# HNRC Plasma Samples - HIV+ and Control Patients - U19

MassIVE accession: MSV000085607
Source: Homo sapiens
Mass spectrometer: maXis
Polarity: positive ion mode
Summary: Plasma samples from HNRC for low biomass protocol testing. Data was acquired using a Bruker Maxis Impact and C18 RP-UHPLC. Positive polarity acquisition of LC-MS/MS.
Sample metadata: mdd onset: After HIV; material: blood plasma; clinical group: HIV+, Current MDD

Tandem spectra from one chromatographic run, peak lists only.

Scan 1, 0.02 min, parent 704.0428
84.0819 (5), 84.9617 (6), 602.0232 (10), 622.0277 (10), 644.0118 (100), 645.0201 (17)

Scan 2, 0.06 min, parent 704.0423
84.0798 (4), 573.9549 (3), 582.0211 (4), 583.0162 (4), 602.0247 (17), 622.0356 (6), 643.9435 (4), 644.0101 (100), 645.0067 (10)

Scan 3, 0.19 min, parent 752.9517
90.9778 (17), 158.9648 (34), 216.9217 (9), 220.9352 (26), 226.9511 (60), 227.9547 (11), 242.9271 (11), 272.9449 (8), 278.8914 (12), 288.9221 (100), 300.9135 (7), 304.8958 (13), 350.8902 (42), 356.9095 (8), 368.9016 (8), 414.8671 (9), 416.8690 (8), 418.8797 (22), 424.8975 (13), 480.8544 (10), 498.8575 (8), 548.8397 (14)

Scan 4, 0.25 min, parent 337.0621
132.0038 (55), 138.0529 (13), 146.0194 (35), 160.0349 (11), 164.0304 (5), 175.0462 (22), 178.0095 (24), 182.0450 (6), 189.0633 (8), 203.0773 (30), 204.0246 (70), 205.0285 (6), 217.0570 (12), 221.0184 (11), 221.0525 (14), 233.0513 (23), 235.0672 (10), 247.0654 (7), 261.0463 (14), 279.0568 (72), 280.0607 (7), 337.0619 (100)

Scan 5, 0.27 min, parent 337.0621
132.0037 (49), 138.0532 (12), 146.0202 (29), 160.0364 (11), 164.0284 (6), 175.0460 (21), 178.0098 (21), 189.0603 (7), 203.0777 (31), 204.0241 (77), 205.0289 (5), 217.0551 (7), 221.0192 (7), 221.0515 (7), 221.0890 (5), 233.0510 (21), 235.0672 (7), 247.0656 (8), 261.0457 (14), 279.0567 (68), 280.0587 (6), 337.0627 (100)

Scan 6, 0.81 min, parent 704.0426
177.0078 (5), 602.0204 (12), 644.0103 (100), 645.0111 (16)

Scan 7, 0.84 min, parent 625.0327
477.9898 (5), 540.0060 (13), 558.0166 (4), 622.0282 (100), 623.0312 (19)

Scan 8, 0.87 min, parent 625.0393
477.9892 (4), 540.0065 (12), 558.0171 (4), 622.0286 (100), 623.0314 (19)

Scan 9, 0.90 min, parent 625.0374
393.9722 (3), 477.9895 (5), 540.0071 (13), 558.0174 (4), 622.0287 (100), 623.0316 (19)

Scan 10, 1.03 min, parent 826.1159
188.0712 (32), 189.0766 (6), 205.0973 (13), 622.0281 (100), 623.0330 (16)

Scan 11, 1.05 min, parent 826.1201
188.0708 (37), 189.0739 (3), 205.0986 (17), 622.0292 (100), 623.0349 (14)

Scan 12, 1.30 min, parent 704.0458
602.0330 (16), 622.0256 (7), 644.0107 (100), 645.0148 (13), 685.9644 (5)

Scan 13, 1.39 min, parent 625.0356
477.9897 (5), 540.0065 (12), 558.0167 (4), 622.0289 (100), 623.0320 (18)

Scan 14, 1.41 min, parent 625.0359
477.9892 (4), 540.0064 (13), 558.0171 (4), 622.0285 (100), 623.0316 (20)

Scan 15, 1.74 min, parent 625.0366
477.9898 (4), 540.0065 (12), 558.0165 (4), 622.0288 (100), 623.0318 (19)

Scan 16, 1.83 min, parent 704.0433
602.0335 (9), 622.0344 (4), 644.0107 (100), 645.0128 (14), 646.0170 (4)

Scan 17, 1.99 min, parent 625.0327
477.9897 (5), 540.0066 (12), 558.0162 (4), 622.0292 (100), 623.0319 (19)

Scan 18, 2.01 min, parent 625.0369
477.9897 (5), 540.0057 (12), 558.0172 (4), 622.0287 (100), 623.0312 (19)

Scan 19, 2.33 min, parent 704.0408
84.0828 (10), 582.0173 (5), 602.0143 (13), 622.0297 (14), 644.0100 (100), 645.0139 (11)

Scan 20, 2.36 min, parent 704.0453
582.0117 (8), 602.0257 (17), 603.0225 (4), 622.0307 (7), 644.0087 (100), 645.0132 (12), 685.9761 (8)

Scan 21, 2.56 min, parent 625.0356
477.9902 (5), 540.0057 (11), 558.0166 (4), 622.0289 (100), 623.0317 (19)

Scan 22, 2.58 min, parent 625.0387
477.9908 (5), 540.0067 (12), 558.0182 (4), 622.0288 (100), 623.0319 (18)

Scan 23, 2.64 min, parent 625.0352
477.9900 (5), 540.0065 (12), 558.0173 (4), 622.0291 (100), 623.0317 (19)

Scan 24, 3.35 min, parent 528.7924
70.0661 (13), 86.0977 (10), 112.0867 (11), 143.1223 (6), 158.0923 (8), 175.1194 (16), 187.1447 (68), 188.1492 (5), 199.1084 (7), 215.1393 (16), 232.1396 (7), 251.1680 (18), 345.2240 (15), 355.2094 (5), 355.7039 (12), 356.2064 (9), 364.2146 (100), 364.7150 (45), 365.2161 (10), 366.1763 (8), 506.7765 (5), 528.7932 (71)

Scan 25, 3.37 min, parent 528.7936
70.0662 (10), 86.0983 (11), 158.0936 (6), 175.1205 (14), 187.1446 (71), 188.1475 (7), 199.1085 (7), 215.1395 (8), 227.1037 (5), 232.1409 (8), 251.1672 (6), 330.1652 (6), 345.2224 (7), 355.7005 (13), 356.1986 (8), 364.2137 (100), 364.7134 (46), 365.2185 (5), 366.1763 (8), 413.2154 (6), 484.3092 (5), 528.7927 (63)

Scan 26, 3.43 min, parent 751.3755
175.1219 (9), 243.1313 (5), 259.1371 (6), 261.0945 (7), 374.1731 (5), 389.2526 (6), 621.3316 (5), 622.0394 (9), 721.8715 (5), 751.3727 (100)

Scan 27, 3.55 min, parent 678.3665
86.0970 (7), 173.1291 (100), 174.1324 (9), 175.1198 (11), 183.1530 (5), 201.1233 (36), 240.1339 (8), 257.1245 (4), 258.1445 (16), 304.1641 (5), 327.1656 (11), 329.1821 (6), 339.2036 (6), 345.1774 (8), 422.2381 (5), 440.2515 (7), 458.2592 (5), 468.2489 (5), 511.2858 (5), 625.3251 (7), 642.3567 (32), 643.3629 (13)

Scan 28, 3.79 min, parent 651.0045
70.0669 (12), 136.0758 (41), 165.0555 (24), 172.0724 (12), 182.0830 (47), 183.0839 (13), 193.0990 (26), 202.0826 (14), 239.1040 (40), 259.1033 (20), 296.1282 (13), 353.1423 (18), 377.2495 (10), 402.2181 (16), 415.1917 (9), 486.2346 (9), 540.3004 (14), 541.3064 (11), 554.2981 (100), 554.7986 (46), 555.3009 (20), 622.0238 (9)

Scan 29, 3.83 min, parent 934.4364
201.0876 (23), 217.0823 (31), 288.1184 (30), 316.1156 (42), 385.1370 (15), 387.1517 (16), 417.1624 (20), 470.2257 (15), 514.1745 (31), 532.1879 (28), 585.2181 (31), 603.2238 (52), 604.2303 (15), 672.2457 (34), 690.2565 (49), 691.2570 (19), 714.2935 (20), 785.3284 (52), 786.3323 (26), 803.3440 (44), 804.3440 (20), 934.4333 (100)

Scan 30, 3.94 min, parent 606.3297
86.0984 (21), 110.0722 (83), 133.0896 (8), 158.0917 (8), 159.0921 (20), 166.0621 (100), 175.1196 (25), 178.1340 (14), 207.1629 (7), 223.1590 (40), 224.1626 (9), 234.1256 (53), 251.1515 (86), 252.1547 (18), 296.1533 (11), 324.1464 (15), 437.2292 (25), 549.7874 (34), 550.2909 (25), 559.3479 (8), 566.2723 (8), 606.3237 (12)

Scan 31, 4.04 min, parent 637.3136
70.0666 (10), 86.0977 (34), 101.0717 (8), 104.0530 (20), 112.0864 (9), 157.1337 (100), 158.1362 (14), 171.0783 (15), 175.1189 (32), 185.1294 (30), 189.0872 (12), 217.0823 (21), 219.0790 (7), 226.1189 (13), 259.1389 (11), 282.1812 (7), 357.1685 (7), 389.2511 (11), 500.2819 (8), 507.2661 (7), 518.2972 (7), 602.0225 (7)

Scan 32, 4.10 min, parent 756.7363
86.0950 (5), 128.1081 (4), 173.1290 (100), 187.0745 (7), 201.1230 (26), 212.1382 (6), 240.1367 (9), 258.1392 (4), 284.1590 (6), 288.2035 (5), 327.1735 (6), 329.1836 (5), 330.1800 (5), 341.1828 (5), 345.1825 (9), 622.0335 (7)

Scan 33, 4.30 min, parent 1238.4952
244.0936 (10), 373.1415 (12), 382.1688 (10), 497.1978 (32), 594.2169 (14), 611.2401 (28), 612.2524 (12), 722.2738 (11), 723.2616 (18), 740.2839 (100), 741.2867 (37), 742.2889 (13), 852.2971 (25), 869.3302 (30), 870.3302 (16), 909.3190 (22), 926.3506 (41), 927.3436 (19), 1045.4156 (11), 1073.4077 (32), 1074.4209 (23), 1221.4766 (11)

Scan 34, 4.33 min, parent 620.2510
269.9372 (5), 289.9432 (5), 290.9300 (4), 329.9587 (4), 331.9541 (10), 333.9514 (4), 351.9613 (6), 353.9546 (5), 373.9659 (4), 393.9716 (21), 395.9685 (3), 413.9773 (12), 415.9739 (13), 455.9877 (17), 457.9830 (6), 475.9949 (20), 477.9892 (35), 478.9910 (4), 540.0061 (100), 541.0078 (10), 558.0167 (30), 559.0225 (4)

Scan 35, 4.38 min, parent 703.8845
86.0971 (6), 254.1536 (9), 263.1411 (14), 272.1668 (7), 441.8243 (6), 622.0314 (5), 644.0140 (100), 645.0222 (14)

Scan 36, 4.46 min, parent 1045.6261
155.0833 (9), 263.1078 (20), 274.1585 (6), 333.0653 (5), 350.1341 (7), 497.2047 (6), 518.2378 (10), 536.2529 (13), 619.2817 (6), 784.3607 (11), 798.3502 (41), 799.3594 (12), 819.4517 (12), 1045.6333 (100)

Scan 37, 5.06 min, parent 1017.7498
115.0525 (10), 156.0754 (9), 187.0862 (17), 197.1286 (9), 211.1460 (11), 246.1249 (59), 247.1293 (10), 274.1186 (100), 275.1227 (16), 277.1202 (27), 383.6773 (10), 421.1883 (23), 550.2274 (20), 551.2310 (15), 569.2321 (65), 570.2354 (19), 765.3521 (64), 766.3583 (25), 767.3487 (11), 836.3868 (13), 837.3909 (9), 907.4336 (9)

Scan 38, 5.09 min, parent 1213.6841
70.0651 (4), 86.0982 (4), 169.1340 (8), 310.2177 (9), 381.2166 (8), 395.2356 (5), 439.2571 (6), 492.2770 (5), 591.3382 (10), 819.4551 (12), 1213.6844 (100)

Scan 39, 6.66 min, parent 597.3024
81.0705 (4), 95.0848 (5), 98.9855 (7), 121.1008 (4), 155.0111 (12), 163.1459 (5), 189.1642 (3), 203.1873 (3), 261.0376 (10), 263.2406 (10), 319.2610 (3), 337.2749 (100), 338.2784 (12), 558.0399 (3)

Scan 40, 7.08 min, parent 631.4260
317.1795 (35), 318.1835 (9), 335.1903 (100), 336.1932 (21), 353.1995 (65), 354.2021 (11)

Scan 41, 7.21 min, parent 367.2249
117.0723 (58), 119.0863 (94), 121.1004 (35), 132.0811 (31), 141.0717 (29), 143.0861 (58), 145.0921 (36), 146.0982 (72), 157.0992 (37), 171.0342 (30), 188.1075 (28), 197.1339 (30), 206.1174 (47), 218.1163 (81), 219.1249 (47), 237.1133 (27), 286.1763 (32), 308.2348 (27), 349.2152 (62), 365.2062 (57), 367.2226 (100)

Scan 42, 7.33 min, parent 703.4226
341.1780 (36), 342.1875 (5), 343.2223 (4), 357.1440 (4), 359.1905 (35), 360.1653 (5), 360.1953 (8), 365.1786 (100), 366.1838 (21), 367.1988 (8), 368.2006 (5), 368.2448 (4), 369.1725 (4), 377.1960 (4), 381.1760 (7), 383.1915 (67), 383.2611 (7), 384.1956 (10), 385.2010 (10), 389.2206 (4), 401.1972 (6), 644.0178 (7)

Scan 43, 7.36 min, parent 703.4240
341.1812 (21), 342.1816 (4), 359.1917 (29), 360.1900 (6), 365.1795 (100), 366.1841 (22), 367.1951 (17), 377.1999 (7), 381.2429 (3), 383.1885 (48), 384.1976 (9), 385.2039 (28), 386.2036 (8), 389.2073 (3), 399.1880 (4), 401.1951 (5), 419.1804 (4), 615.1040 (3), 644.0058 (10)

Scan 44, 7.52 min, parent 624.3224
477.9896 (4), 540.0067 (11), 558.0162 (4), 622.0286 (100)

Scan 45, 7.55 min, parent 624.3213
477.9902 (4), 540.0068 (11), 558.0168 (4), 622.0286 (100)

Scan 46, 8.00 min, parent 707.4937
644.0060 (2), 707.4923 (100)

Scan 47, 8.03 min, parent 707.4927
644.0077 (2), 707.4913 (100)

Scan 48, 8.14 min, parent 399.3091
217.1024 (1), 341.1797 (13), 342.1809 (2), 359.1925 (2), 399.3096 (100)

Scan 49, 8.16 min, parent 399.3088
80.9473 (2), 111.1181 (2), 217.1063 (2), 311.2928 (6), 341.1798 (13), 359.1898 (3), 380.3145 (2), 399.3087 (100)

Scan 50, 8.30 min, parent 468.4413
102.0914 (11), 175.1447 (7), 205.1542 (6), 209.1575 (5), 301.0551 (6), 311.2966 (32), 312.3043 (10), 328.3187 (19), 368.3516 (100), 369.3528 (22), 401.3388 (6), 403.3572 (6), 404.3552 (6), 412.3794 (5), 415.3643 (5), 431.3565 (9), 468.4433 (58)

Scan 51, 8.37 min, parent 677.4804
675.4540 (3), 677.4833 (100)

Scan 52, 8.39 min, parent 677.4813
231.1413 (3), 331.2192 (2), 349.2133 (3), 350.2528 (5), 351.2279 (9), 353.2661 (29), 354.2642 (2), 367.1950 (8), 368.1951 (3), 369.2282 (3), 373.2148 (6), 374.2108 (3), 387.2389 (3), 677.4824 (100)

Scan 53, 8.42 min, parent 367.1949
105.0028 (7), 119.0832 (4), 123.0140 (5), 170.0322 (4), 178.9652 (4), 179.0373 (8), 189.0459 (6), 191.0384 (7), 209.0497 (6), 213.0868 (5), 227.0596 (5), 231.0699 (9), 237.0809 (5), 251.1236 (4), 267.0880 (7), 277.1101 (10), 325.1828 (4), 365.1442 (4), 367.1942 (100)

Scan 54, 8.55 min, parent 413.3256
319.1977 (17), 337.2057 (16), 338.2138 (7), 413.3232 (100)

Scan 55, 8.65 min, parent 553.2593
298.3480 (5), 550.6257 (24), 551.6322 (18), 553.2573 (100)

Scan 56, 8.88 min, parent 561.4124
281.1705 (3), 543.4062 (3), 559.1293 (10), 559.4014 (9), 561.4116 (100)

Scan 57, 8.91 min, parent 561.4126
337.2344 (4), 559.1311 (100), 559.3362 (3), 559.3966 (8), 561.4117 (90)

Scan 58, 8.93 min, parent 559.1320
207.0302 (2), 223.0636 (4), 225.0405 (3), 225.0728 (1), 227.0425 (2), 267.0005 (1), 268.9957 (3), 281.0477 (2), 283.0328 (1), 283.1898 (1), 285.0074 (2), 287.0091 (4), 299.0648 (6), 300.0667 (2), 301.0584 (2), 302.0594 (2), 339.2548 (2), 355.0726 (1), 357.0655 (8), 358.0662 (2), 543.4007 (2), 559.1303 (100)

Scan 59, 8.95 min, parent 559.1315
82.9462 (4), 95.0861 (5), 223.0663 (6), 225.0491 (9), 259.1295 (4), 281.1740 (6), 283.0444 (4), 287.0059 (4), 300.0606 (3), 301.0551 (5), 301.2103 (3), 339.2586 (4), 343.2215 (4), 357.0685 (5), 559.1312 (100)

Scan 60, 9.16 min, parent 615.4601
257.1166 (3), 317.2022 (3), 337.2374 (4), 613.4382 (9), 615.4586 (100)

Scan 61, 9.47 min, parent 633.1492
184.8887 (2), 223.0638 (3), 224.0648 (4), 225.0451 (2), 225.0627 (3), 267.0034 (2), 268.9999 (3), 283.0428 (1), 285.0080 (4), 286.0122 (1), 287.0071 (3), 299.0652 (2), 300.0640 (3), 301.0615 (6), 355.0710 (9), 356.0654 (2), 357.0687 (12), 358.0713 (5), 359.0556 (2), 361.0247 (2), 373.0994 (3), 633.1509 (100)

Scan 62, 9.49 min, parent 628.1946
149.0461 (6), 223.0644 (54), 224.0642 (9), 225.0447 (18), 266.9980 (8), 281.0501 (16), 285.0106 (35), 286.0090 (10), 299.0643 (41), 300.0645 (16), 341.0174 (9), 342.0198 (5), 355.0707 (100), 356.0723 (43), 357.0690 (18), 358.0688 (6), 359.0288 (20), 360.0332 (7), 371.1013 (25), 372.1035 (10), 373.0941 (8), 429.0879 (7)

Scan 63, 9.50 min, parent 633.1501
73.0487 (2), 223.0648 (4), 224.0648 (2), 225.0595 (4), 227.0369 (2), 282.0532 (2), 283.0521 (1), 285.0094 (3), 286.0144 (2), 287.0070 (2), 299.0598 (3), 300.0602 (1), 301.0594 (4), 355.0731 (6), 356.0727 (6), 357.0684 (8), 358.0670 (4), 359.0286 (2), 360.0294 (1), 361.0311 (3), 373.0974 (3), 633.1508 (100)
